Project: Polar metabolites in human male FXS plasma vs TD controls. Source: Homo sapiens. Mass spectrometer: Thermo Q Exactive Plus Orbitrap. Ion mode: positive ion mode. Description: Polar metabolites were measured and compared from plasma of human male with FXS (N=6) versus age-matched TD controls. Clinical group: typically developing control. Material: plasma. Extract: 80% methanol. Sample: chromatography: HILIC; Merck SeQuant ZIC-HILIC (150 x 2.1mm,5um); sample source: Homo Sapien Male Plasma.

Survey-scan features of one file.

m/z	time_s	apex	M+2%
168.123	170	7.1e4	-
142.105	170	6.2e4	-
225.036	170	5.9e4	-
169.035	170	5.9e4	-
123.080	170	5.6e4	-
118.091	171	8.6e4	-
328.295	171	5.3e4	-
174.055	171	5.2e4	-
117.066	171	4.9e4	-
182.069	171	4.2e4	-
104.118	173	4.5e5	-
200.058	173	7.8e4	-
196.097	173	7.5e4	-
122.077	173	7.0e4	-
207.087	173	5.6e4	-
178.114	174	1.6e5	-
129.066	174	1.6e5	-
284.331	174	1.2e5	-
105.074	174	1.1e5	-
207.124	174	5.9e4	-
84.285	174	5.9e4	-
221.017	174	5.6e4	-
137.107	174	5.3e4	-
235.080	176	1.2e5	-
206.139	176	1.1e5	-
181.061	176	6.6e4	-
96.064	176	5.6e4	-
175.098	176	5.4e4	-
198.112	176	5.4e4	-
184.144	176	5.3e4	-
135.055	176	4.9e4	-
116.090	176	4.7e4	-
288.103	177	4.7e4	-
260.185	178	2.2e5	-
199.096	178	6.6e4	-
156.102	178	6.5e4	-
277.061	180	3.8e5	-
152.070	180	2.0e5	-
169.072	180	1.6e5	-
171.185	180	1.4e5	-
